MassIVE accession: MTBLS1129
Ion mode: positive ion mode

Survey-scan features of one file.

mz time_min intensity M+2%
585.072 4.20 1.9e4 -
814.508 4.20 1.9e4 -
591.645 4.20 1.9e4 -
682.103 4.20 1.8e4 -
585.787 4.20 1.7e4 -
806.302 4.20 1.6e4 -
815.701 4.20 1.6e4 -
590.947 4.20 1.5e4 -
690.423 4.20 1.2e4 -
693.760 4.20 1.1e4 -
675.083 4.20 4.3e4 -
593.799 4.20 4.2e4 -
594.651 4.20 4.2e4 -
689.760 4.20 3.9e4 -
594.510 4.20 3.2e4 -
588.362 4.20 3.0e4 -
689.105 4.20 2.6e4 -
681.601 4.20 2.5e4 -
690.756 4.20 2.5e4 -
593.246 4.20 2.4e4 -
588.792 4.20 2.4e4 -
593.658 4.20 2.3e4 -
593.099 4.20 2.2e4 -
824.107 4.20 2.1e4 -
587.094 4.20 2.1e4 -
597.650 4.20 2.0e4 -
814.309 4.20 2.0e4 -
595.217 4.20 1.9e4 -
595.364 4.20 1.8e4 -
688.934 4.20 1.8e4 -
599.529 4.20 1.8e4 -
823.111 4.20 1.7e4 -
696.440 4.20 1.7e4 -
684.243 4.20 1.5e4 -
592.950 4.20 1.5e4 -
593.376 4.20 1.5e4 -
595.646 4.20 1.1e4 -
595.786 4.20 1.0e4 -
700.938 4.20 9.3e3 -
593.944 4.21 4.3e4 -
600.942 4.21 3.6e4 -
600.231 4.21 3.6e4 -
600.802 4.21 3.3e4 -
697.267 4.21 3.0e4 -
600.658 4.21 3.0e4 -
606.524 4.21 2.8e4 -
606.374 4.21 2.8e4 -
599.950 4.21 2.8e4 -
697.100 4.21 2.7e4 -
601.083 4.21 2.6e4 -
690.103 4.21 2.5e4 -
607.229 4.21 2.5e4 -
600.373 4.21 2.5e4 -
606.806 4.21 2.3e4 -
704.432 4.21 2.3e4 -
601.645 4.21 2.2e4 -
601.498 4.21 2.0e4 -
698.093 4.21 2.0e4 -
607.804 4.21 1.9e4 -
697.925 4.21 1.9e4 -
696.612 4.21 1.9e4 -
596.953 4.21 1.6e4 -
609.805 4.21 1.5e4 -
606.105 4.21 1.2e4 -
698.756 4.21 1.1e4 -
831.918 4.21 9.9e3 -
612.809 4.21 2.9e4 -
606.665 4.21 2.7e4 -
612.665 4.21 2.7e4 -
607.088 4.21 2.3e4 -
619.111 4.21 2.0e4 -
613.519 4.21 2.0e4 -
612.110 4.21 1.8e4 -
711.946 4.21 1.7e4 -
601.795 4.21 1.6e4 -
613.805 4.21 1.6e4 -
619.815 4.21 1.6e4 -
605.957 4.21 1.6e4 -
601.364 4.21 1.5e4 -
703.777 4.21 1.5e4 -
606.233 4.21 1.4e4 -
604.652 4.21 1.4e4 -
704.267 4.21 1.4e4 -
841.913 4.21 1.2e4 -
703.946 4.21 1.0e4 -
608.651 4.21 9.8e3 -
610.229 4.21 9.1e3 -
614.084 4.21 8.6e3 -
623.359 4.21 7.4e3 -
471.185 4.22 2.4e4 -
618.964 4.22 2.3e4 -
613.660 4.22 2.2e4 -
612.961 4.22 2.2e4 -
711.771 4.22 1.9e4 -
611.958 4.22 1.9e4 -
619.665 4.22 1.8e4 -
612.256 4.22 1.6e4 -
705.267 4.22 1.4e4 -
619.524 4.22 1.3e4 -
711.284 4.22 1.3e4 -
719.114 4.22 1.2e4 -
614.371 4.22 1.2e4 -
626.103 4.22 1.2e4 -
718.947 4.22 1.0e4 -
624.680 4.22 1.0e4 -
620.660 4.22 9.3e3 -
849.732 4.22 9.2e3 -
624.828 4.22 8.7e3 -
615.811 4.22 8.5e3 -
758.576 4.22 8.3e3 -
625.246 4.23 1.6e4 -
625.394 4.23 1.5e4 -
631.825 4.23 1.2e4 -
613.236 4.23 1.1e4 -
631.539 4.23 1.0e4 -
632.248 4.23 1.0e4 -
726.786 4.23 9.8e3 -
626.664 4.23 9.6e3 -
733.953 4.23 9.3e3 -
630.825 4.23 9.1e3 -
725.791 4.23 8.6e3 -
631.396 4.23 8.5e3 -
726.283 4.23 8.1e3 -
618.536 4.23 8.1e3 -
632.532 4.23 7.9e3 -
727.442 4.23 7.8e3 -
239.966 4.23 6.5e3 -
632.383 4.23 9.3e3 -
630.976 4.23 9.0e3 -
637.830 4.23 8.8e3 -
638.538 4.23 7.3e3 -
741.292 4.24 6.7e3 -
638.674 4.24 6.7e3 -
644.829 4.24 6.0e3 -
929.129 4.27 8.0e3 -
929.313 4.27 6.8e3 -
481.143 4.28 2.8e4 -
479.144 4.28 2.5e4 -
929.035 4.28 8.3e3 -
202.216 4.29 9.3e3 -
290.074 4.29 8.8e3 -
353.228 4.31 6.7e3 -
261.110 4.32 3.4e4 -
758.567 4.34 7.6e3 -
262.239 4.35 1.2e4 -
199.186 4.35 9.8e3 -
262.236 4.35 1.1e4 -
279.096 4.37 7.7e3 -
279.092 4.39 7.6e3 -
246.151 4.41 8.8e3 -
231.910 4.41 5.8e3 -
272.933 4.44 6.4e3 -
414.336 4.46 1.4e4 -
657.237 4.47 7.3e3 -
279.092 4.49 7.7e3 -
298.046 4.51 4.0e4 -
241.980 4.51 2.0e4 -
316.055 4.51 1.5e4 -
188.919 4.51 1.4e4 -
231.908 4.51 1.0e4 -
273.956 4.51 6.8e3 -
272.933 4.56 6.7e3 -
557.220 4.57 1.2e4 -
143.997 4.58 2.6e4 -
272.936 4.59 7.2e3 -
287.173 4.60 7.6e3 -
279.096 4.62 7.6e3 -
367.138 4.63 6.2e3 -
250.177 4.65 7.1e3 -
279.092 4.67 1.1e4 -
271.188 4.70 1.0e4 -
225.195 4.71 4.4e4 -
292.153 4.73 1.8e4 -
160.987 4.74 7.4e3 -
165.046 4.76 6.9e3 -
236.999 4.76 5.5e3 -
279.096 4.77 7.9e3 -
156.041 4.78 9.3e3 -
279.092 4.80 8.4e3 -
353.157 4.83 1.4e4 -
309.132 4.86 3.0e4 -
279.096 4.87 7.3e3 -
130.967 4.88 2.6e4 -
128.951 4.89 1.3e4 -
299.183 4.90 2.8e4 -
272.933 4.91 7.6e3 -
414.299 4.91 6.2e3 -
272.936 4.92 7.7e3 -
231.250 4.92 7.9e3 -
700.128 4.97 2.5e4 -
336.571 4.97 1.0e4 -
616.624 4.97 2.3e4 -
684.162 4.97 2.2e4 10
357.084 4.97 1.5e4 -
348.080 4.97 1.3e4 -
616.751 4.97 8.3e3 -
557.162 4.97 7.9e3 -
656.161 4.97 6.8e3 -
288.291 4.98 1.3e4 -
298.044 5.01 3.6e4 -
198.939 5.01 1.4e4 -
316.055 5.01 1.4e4 -
188.919 5.01 1.3e4 -
280.097 5.01 9.9e3 -
151.035 5.01 9.6e3 -
101.950 5.01 9.2e3 -
231.907 5.01 9.0e3 -
272.257 5.03 1.1e4 -
128.019 5.03 8.9e3 -
272.936 5.03 7.6e3 -
208.943 5.03 6.0e3 -
200.236 5.06 4.7e4 -
142.976 5.06 3.4e4 -
279.092 5.08 7.8e3 -
288.287 5.08 4.7e4 -
255.942 5.08 1.1e4 -
288.291 5.09 5.0e4 -
491.229 5.11 3.8e4 51
215.158 5.11 3.2e4 -
537.205 5.11 1.8e4 9
535.204 5.11 1.6e4 -
318.107 5.11 1.0e4 51
158.961 5.12 9.6e3 -
272.936 5.13 7.7e3 -
254.249 5.14 4.0e4 -
214.252 5.16 1.1e4 -
185.114 5.16 6.9e3 -
350.988 5.17 5.6e3 -
256.299 5.19 5.9e3 -
419.239 5.19 5.6e3 -
112.978 5.21 1.1e4 -
230.246 5.22 2.7e4 -
272.933 5.22 8.4e3 -
344.280 5.23 6.5e3 -
839.460 5.28 7.6e3 -
272.936 5.28 7.5e3 -
238.216 5.28 5.9e3 -
123.040 5.28 1.3e4 -
839.660 5.28 5.7e3 -
97.992 5.29 4.0e4 -
298.274 5.32 3.7e4 -
174.127 5.32 2.2e4 -
320.255 5.32 1.9e4 -
387.322 5.33 5.2e4 3
324.236 5.34 1.8e4 -
184.003 5.34 1.2e4 -
272.933 5.35 7.8e3 -
272.936 5.38 7.6e3 -
231.904 5.40 5.9e3 -
437.192 5.41 2.4e4 -
415.210 5.41 7.1e3 -
453.166 5.42 7.2e3 -
438.192 5.42 5.7e3 -
268.264 5.43 4.0e4 -
429.368 5.43 2.3e4 -
346.198 5.44 1.9e4 -
159.075 5.45 8.6e3 -
307.127 5.45 7.1e3 -
459.465 5.45 3.4e4 -
238.112 5.45 3.1e4 -
476.220 5.45 2.9e4 -
325.138 5.45 9.1e3 -
482.320 5.45 7.2e3 -
288.200 5.47 8.3e3 -
293.208 5.50 6.2e3 -
82.014 5.50 6.0e3 -
302.305 5.50 4.2e4 -
468.308 5.50 1.8e4 -
457.231 5.51 1.2e4 -
279.095 5.51 4.5e4 -
298.045 5.51 3.6e4 -
362.890 5.51 2.6e4 -
101.950 5.51 1.1e4 -
231.908 5.51 7.9e3 -
214.090 5.52 4.9e4 -
167.013 5.52 1.6e4 -
239.966 5.52 8.4e3 -
272.933 5.52 8.2e3 -
539.210 5.52 1.3e4 -
318.301 5.53 4.5e4 -
255.945 5.53 1.4e4 -
258.278 5.53 6.7e3 -
185.114 5.54 7.1e3 -
272.200 5.55 1.3e4 -
110.008 5.55 1.6e4 -
459.378 5.56 7.3e3 -
288.197 5.57 1.1e4 -
455.382 5.59 9.3e3 -
382.316 5.62 1.6e4 -
175.133 5.62 7.7e3 -
253.633 5.62 4.7e4 -
552.260 5.62 1.2e4 -
262.637 5.62 8.7e3 -
468.531 5.62 8.4e3 -
295.608 5.62 7.3e3 -
104.107 5.63 4.4e4 -
490.289 5.63 2.2e4 -
158.027 5.63 2.7e4 -
263.201 5.64 4.2e4 -
264.201 5.64 6.6e3 -
272.936 5.66 7.7e3 -
518.322 5.67 1.5e4 7
134.117 5.67 5.6e3 -
228.270 5.69 3.9e4 -
266.284 5.72 1.1e4 -
252.269 5.72 4.5e4 -
282.583 5.72 4.1e4 -
264.268 5.72 2.9e4 -
384.239 5.72 1.2e4 -
306.297 5.72 9.0e3 -
118.065 5.73 1.6e4 -
149.061 5.74 9.2e3 -
416.335 5.76 1.3e4 -
239.966 5.76 7.9e3 -
255.945 5.76 1.1e4 -
452.277 5.77 4.3e4 -
245.615 5.77 6.6e3 -
374.318 5.78 2.8e4 -
396.299 5.78 7.0e3 -
258.650 5.80 9.7e3 -
516.304 5.80 5.6e4 -
494.549 5.80 3.1e4 -
578.274 5.80 2.4e4 7
308.615 5.80 1.3e4 -
595.265 5.80 7.5e3 -
476.314 5.80 5.8e3 -
398.314 5.81 8.3e3 -
372.309 5.81 3.8e4 -
258.281 5.82 9.5e3 -
255.193 5.83 2.8e4 -
482.323 5.83 1.7e4 -
304.299 5.83 1.4e4 -
258.278 5.83 8.1e3 -
277.236 5.84 9.0e3 -
322.294 5.84 6.8e3 -
258.653 5.84 6.5e3 -
256.299 5.85 5.8e3 -
343.245 5.86 3.7e4 -
321.263 5.86 2.3e4 -
527.131 5.86 8.0e3 -
511.155 5.86 1.5e4 -
284.295 5.87 3.5e4 -
301.085 5.87 3.1e4 -
275.644 5.88 8.0e3 -
478.291 5.88 1.3e4 -
415.353 5.88 1.2e4 -
255.942 5.88 9.8e3 -
337.272 5.88 6.5e3 -
279.647 5.91 4.7e4 -
542.320 5.91 2.3e4 -
502.292 5.91 1.2e4 -
604.290 5.91 8.4e3 -
321.622 5.91 6.2e3 -
568.339 5.91 5.5e3 -
296.294 5.91 8.5e3 -
240.099 5.91 5.5e3 -
544.337 5.92 3.0e4 5
291.646 5.92 8.5e3 -
291.196 5.93 1.0e4 -
442.352 5.94 1.1e4 -
81.521 5.95 2.2e4 -
272.936 5.95 7.1e3 -
566.276 5.96 9.7e3 -
269.643 5.96 6.7e3 -
482.550 5.96 6.5e3 -
260.638 5.96 4.0e4 -
504.304 5.96 2.0e4 -
526.291 5.97 3.3e4 5
246.129 5.97 6.5e3 -
398.326 5.98 2.0e4 -
303.648 5.99 1.9e4 -
400.330 5.99 7.1e3 -
473.197 5.99 2.2e4 -
569.337 5.99 1.9e4 -
258.623 5.99 1.6e4 -
500.272 5.99 1.5e4 -
516.241 5.99 1.3e4 -
590.320 5.99 1.1e4 -
460.278 5.99 9.4e3 -
361.272 5.99 6.1e3 -
540.241 5.99 5.7e3 -
337.273 6.00 1.1e4 -
479.186 6.00 1.0e4 -
497.197 6.00 9.9e3 -
455.187 6.00 5.9e3 -
457.400 6.01 1.0e4 -
314.303 6.01 9.9e3 -
603.291 6.01 7.9e3 -
518.291 6.01 6.6e3 -
279.094 6.01 4.8e4 -
298.044 6.01 3.2e4 -
318.877 6.01 1.2e4 -
188.919 6.01 1.2e4 -
316.057 6.01 1.2e4 -
231.907 6.01 8.6e3 -
100.112 6.01 5.7e3 -
291.646 6.02 5.6e4 -
566.319 6.02 5.5e4 -
271.660 6.02 4.3e4 -
321.624 6.02 4.0e4 -
